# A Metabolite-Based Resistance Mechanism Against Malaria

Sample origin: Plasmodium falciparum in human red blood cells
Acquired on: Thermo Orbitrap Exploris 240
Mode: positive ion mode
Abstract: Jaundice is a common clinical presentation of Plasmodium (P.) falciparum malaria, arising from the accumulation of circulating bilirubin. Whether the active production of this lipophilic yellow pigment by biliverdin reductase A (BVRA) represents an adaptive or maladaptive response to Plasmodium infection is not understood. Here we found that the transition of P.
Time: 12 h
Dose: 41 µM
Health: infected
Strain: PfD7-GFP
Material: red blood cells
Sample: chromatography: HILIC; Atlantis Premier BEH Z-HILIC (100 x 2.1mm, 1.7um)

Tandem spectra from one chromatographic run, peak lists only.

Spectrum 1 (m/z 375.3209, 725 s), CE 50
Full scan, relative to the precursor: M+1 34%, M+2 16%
strong (>30%): 66.0413 95.9369 225.9011 228.4308

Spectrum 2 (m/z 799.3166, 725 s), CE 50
strong (>30%): 84.0809 86.0965 104.8960 110.0715 138.0604 174.7937 303.9323 394.9906 420.7788 424.2695 597.6791

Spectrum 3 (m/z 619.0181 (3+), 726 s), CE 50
strong (>30%): 168.5118 187.0417 446.4721

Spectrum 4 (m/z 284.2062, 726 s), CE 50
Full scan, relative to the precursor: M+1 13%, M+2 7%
strong (>30%): 78.8519 81.8733 82.4190 120.8812 125.6690 230.1380

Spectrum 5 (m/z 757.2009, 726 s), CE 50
strong (>30%): 84.0807 86.0961 100.6121 110.0715
medium (5-30%): 143.5333

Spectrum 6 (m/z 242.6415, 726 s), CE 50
strong (>30%): 61.3594 75.7694 84.0808 88.0395
medium (5-30%): 88.6437

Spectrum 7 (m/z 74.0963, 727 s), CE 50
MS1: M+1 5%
strong (>30%): 74.0964
medium (5-30%): 46.0650

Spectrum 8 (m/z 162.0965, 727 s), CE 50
strong (>30%): 115.0879
medium (5-30%): 87.0736 98.0614 100.0771 162.0967

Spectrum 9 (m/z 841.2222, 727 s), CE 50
strong (>30%): 495.2526 797.9278

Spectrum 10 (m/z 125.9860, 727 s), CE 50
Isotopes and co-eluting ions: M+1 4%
strong (>30%): 41.4397 65.0759 84.9597 101.4224 108.0445

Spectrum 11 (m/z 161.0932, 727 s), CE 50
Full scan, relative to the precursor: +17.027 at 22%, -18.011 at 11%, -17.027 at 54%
strong (>30%): 114.0844 115.0880
medium (5-30%): 53.9776 54.0085 97.0578 161.0951

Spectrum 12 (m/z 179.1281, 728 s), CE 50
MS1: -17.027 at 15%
strong (>30%): 43.2530 44.1235 63.3796 71.2604 140.6017

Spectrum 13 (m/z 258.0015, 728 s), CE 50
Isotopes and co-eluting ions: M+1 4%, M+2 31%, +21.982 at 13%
strong (>30%): 156.9903 168.0071 168.9901 209.0351
medium (5-30%): 83.0602 144.9927 145.0087

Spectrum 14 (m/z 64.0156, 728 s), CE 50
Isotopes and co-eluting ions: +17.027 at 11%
strong (>30%): 48.7741 56.2660 58.0082

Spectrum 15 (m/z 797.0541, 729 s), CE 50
strong (>30%): 797.0112 955.8354 5373.6548

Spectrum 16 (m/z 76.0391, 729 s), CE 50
strong (>30%): 59.5673 76.0394

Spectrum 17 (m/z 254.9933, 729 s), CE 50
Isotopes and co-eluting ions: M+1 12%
strong (>30%): 155.9981 164.9986 183.0078 206.0255

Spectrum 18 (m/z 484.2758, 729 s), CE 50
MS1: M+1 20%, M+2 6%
strong (>30%): 58.0652 84.0807 484.2763
medium (5-30%): 234.0114

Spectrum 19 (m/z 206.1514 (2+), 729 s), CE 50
strong (>30%): 58.0650 84.0806 206.1516
medium (5-30%): 60.0807 65.9499 70.0653 184.1553 241.1558
weak (<5%): 85.0840 376.2072

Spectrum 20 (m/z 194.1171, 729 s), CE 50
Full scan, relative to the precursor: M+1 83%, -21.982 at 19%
strong (>30%): 135.0439 194.1179
medium (5-30%): 58.0651 107.0491

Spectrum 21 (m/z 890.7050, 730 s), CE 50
strong (>30%): 750.4097 767.4473

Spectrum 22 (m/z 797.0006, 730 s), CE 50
strong (>30%): 797.2130 973.5576 2336.8672 2440.4238

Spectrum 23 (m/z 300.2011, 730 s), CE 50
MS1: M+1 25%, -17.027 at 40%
strong (>30%): 78.6315 80.4161 99.7112

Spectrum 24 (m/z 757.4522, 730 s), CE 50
strong (>30%): 84.0810 86.0962 110.0715 120.0812 571.6076

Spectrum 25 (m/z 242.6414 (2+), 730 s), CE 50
strong (>30%): 58.0651 84.0807 88.0393 240.1688
medium (5-30%): 67.0543 70.0646 83.1439 98.0784 134.0448 143.9303 153.6129 185.1284 197.6438 242.6410 256.6149 306.2196 357.0887 369.2501

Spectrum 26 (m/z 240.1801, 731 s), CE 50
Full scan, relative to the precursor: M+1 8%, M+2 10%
strong (>30%): 62.2288 70.7804 73.7784 89.3496 147.3419

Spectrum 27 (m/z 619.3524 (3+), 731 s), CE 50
strong (>30%): 341.6880 476.1854 829.2995 937.0909

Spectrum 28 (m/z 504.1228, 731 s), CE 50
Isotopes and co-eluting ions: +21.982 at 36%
strong (>30%): 86.0591 110.0716 150.9106 262.7451

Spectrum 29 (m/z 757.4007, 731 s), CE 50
strong (>30%): 84.0808 86.0965 110.0714 199.8913 648.0781 722.8871

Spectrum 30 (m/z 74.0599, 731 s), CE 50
strong (>30%): 46.0651
medium (5-30%): 74.0600

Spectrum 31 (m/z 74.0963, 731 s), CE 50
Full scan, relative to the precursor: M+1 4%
strong (>30%): 74.0964
medium (5-30%): 46.0651

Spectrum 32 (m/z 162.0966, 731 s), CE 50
strong (>30%): 115.0880
medium (5-30%): 87.0738 98.0617 100.0769 162.0965
weak (<5%): 86.0659

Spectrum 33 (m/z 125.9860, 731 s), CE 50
strong (>30%): 47.4424 64.7831 66.4724 77.4542 84.9597 92.2513 106.6168 108.0442

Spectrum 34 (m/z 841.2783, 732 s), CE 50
strong (>30%): 1133.9114 1323.3323 1525.6494 2314.0278 3031.2678 4083.1750

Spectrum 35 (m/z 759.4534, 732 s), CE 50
strong (>30%): 84.0808 110.0713 269.8835 404.1208 429.2844

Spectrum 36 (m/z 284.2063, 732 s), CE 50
strong (>30%): 86.0542 86.8830 89.8733 255.1378

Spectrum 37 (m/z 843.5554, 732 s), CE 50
strong (>30%): 92.0968 110.0712 120.0811 129.1024 576.4261
medium (5-30%): 309.0998 366.4448

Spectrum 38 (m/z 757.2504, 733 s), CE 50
strong (>30%): 84.0802 110.0709 151.0662 383.8284 412.1137

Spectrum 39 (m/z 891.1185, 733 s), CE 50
strong (>30%): 890.6504 2687.5144

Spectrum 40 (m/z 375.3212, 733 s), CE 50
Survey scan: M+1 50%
strong (>30%): 63.4604 69.7617 86.2804 204.2637 211.5742 323.8121

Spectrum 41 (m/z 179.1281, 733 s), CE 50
strong (>30%): 49.5588 74.7008 102.4054 115.0734 132.7512

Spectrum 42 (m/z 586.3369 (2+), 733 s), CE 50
strong (>30%): 195.3401

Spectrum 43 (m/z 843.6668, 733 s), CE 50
strong (>30%): 110.0713
medium (5-30%): 92.2681 96.8131 113.7254 126.8626 720.9168

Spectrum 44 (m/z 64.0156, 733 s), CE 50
strong (>30%): 41.8865 54.2452 56.1786 56.6454

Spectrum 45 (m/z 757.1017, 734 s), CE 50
strong (>30%): 84.0807 86.0962 110.0714 735.1193
medium (5-30%): 168.8430 338.0724

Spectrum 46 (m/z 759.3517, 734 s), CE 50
strong (>30%): 84.0806 110.0717 120.0812 369.8348 535.4997 537.3400

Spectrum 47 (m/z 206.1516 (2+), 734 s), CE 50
strong (>30%): 84.0809 206.1521
medium (5-30%): 58.0651 60.0807 70.0651 175.0084 184.1581 241.1560

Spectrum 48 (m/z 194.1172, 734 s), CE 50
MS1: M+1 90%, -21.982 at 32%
strong (>30%): 135.0440 194.1168
medium (5-30%): 58.0651 107.0494

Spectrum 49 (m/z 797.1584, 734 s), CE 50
strong (>30%): 837.4746 3215.0488

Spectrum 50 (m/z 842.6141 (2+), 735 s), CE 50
strong (>30%): 152.8000 177.1679 207.7150 228.4267 751.0055

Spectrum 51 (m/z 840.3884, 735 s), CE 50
strong (>30%): 110.0714 117.1949 124.5470

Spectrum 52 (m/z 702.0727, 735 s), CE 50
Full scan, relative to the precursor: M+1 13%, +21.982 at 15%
strong (>30%): 136.0618 136.9313 185.0532 240.9956 299.9457 465.9866

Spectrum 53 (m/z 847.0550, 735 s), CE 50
strong (>30%): 108.0659 110.0713 376.7242 476.7474

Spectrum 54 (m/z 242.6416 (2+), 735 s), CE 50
strong (>30%): 58.0651 84.0808 88.0394 240.1706 242.6422 306.2181 369.2500
medium (5-30%): 67.0542 74.0239 99.0077 134.0452 153.6126 176.1228 185.1291 197.6450 233.6359 334.2137 351.2402

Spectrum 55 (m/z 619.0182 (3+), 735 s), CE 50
strong (>30%): 152.3223 228.4318 240.6700 296.9471

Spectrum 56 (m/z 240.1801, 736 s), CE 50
strong (>30%): 57.1476 58.8156 61.2515 66.8205 125.1391 133.7477

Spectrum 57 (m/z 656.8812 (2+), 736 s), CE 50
strong (>30%): 185.1651 222.0537 335.0038 939.7854

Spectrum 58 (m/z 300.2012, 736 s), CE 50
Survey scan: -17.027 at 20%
strong (>30%): 90.2040 94.0655 120.2483

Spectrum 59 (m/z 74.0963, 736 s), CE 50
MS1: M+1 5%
strong (>30%): 74.0964
medium (5-30%): 46.0651

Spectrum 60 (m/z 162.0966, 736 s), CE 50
strong (>30%): 115.0880
medium (5-30%): 87.0737 98.0616 100.0770 162.0968
weak (<5%): 86.0654

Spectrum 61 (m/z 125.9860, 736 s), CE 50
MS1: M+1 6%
strong (>30%): 43.1900 43.7177 79.2549 84.4323 84.8810 84.9602

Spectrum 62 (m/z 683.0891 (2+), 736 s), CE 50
strong (>30%): 150.8614 191.6303 197.8888 217.5407 220.8858 228.4227 247.0882 299.4280 306.5266 395.2567 464.3642 532.1092 843.2532 1000.5535 1066.1263 1100.4767 1128.0597 1237.8890

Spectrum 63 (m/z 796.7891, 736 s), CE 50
strong (>30%): 472.8954 519.0143

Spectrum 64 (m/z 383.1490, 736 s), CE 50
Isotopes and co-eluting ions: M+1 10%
strong (>30%): 72.9408 108.0557 127.0322 147.1379 273.0129 280.0873

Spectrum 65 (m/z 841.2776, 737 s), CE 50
strong (>30%): 482.8572

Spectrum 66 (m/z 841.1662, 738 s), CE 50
strong (>30%): 841.3616 888.6056

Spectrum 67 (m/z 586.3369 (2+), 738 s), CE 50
strong (>30%): 129.1022 132.0074 293.1798

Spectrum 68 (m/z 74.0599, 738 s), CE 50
strong (>30%): 46.0651
medium (5-30%): 74.0601

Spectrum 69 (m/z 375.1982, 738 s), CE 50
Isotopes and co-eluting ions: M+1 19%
strong (>30%): 50.6238 62.5438 67.3681 70.0652 74.1238 94.7590 97.4250 308.3411

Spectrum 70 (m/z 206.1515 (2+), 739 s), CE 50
strong (>30%): 84.0809 206.1522
medium (5-30%): 55.9818 58.0651 102.5653 115.7612 138.4182 301.4172

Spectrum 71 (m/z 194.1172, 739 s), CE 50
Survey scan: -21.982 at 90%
strong (>30%): 58.0652 135.0441 194.1177
medium (5-30%): 107.0494

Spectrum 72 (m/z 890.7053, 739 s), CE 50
strong (>30%): 733.9529

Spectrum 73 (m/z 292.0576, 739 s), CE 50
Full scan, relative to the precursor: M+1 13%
strong (>30%): 80.0493
medium (5-30%): 82.9569 97.0282 123.8531

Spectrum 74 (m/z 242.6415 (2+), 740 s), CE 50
strong (>30%): 58.0651 84.0807 88.0392 153.6127 240.1706 242.6423 306.2178
medium (5-30%): 67.0543 74.0237 98.0787 128.1072 134.0452 185.1280 195.1490 197.6443 233.6361 351.2408 369.2476
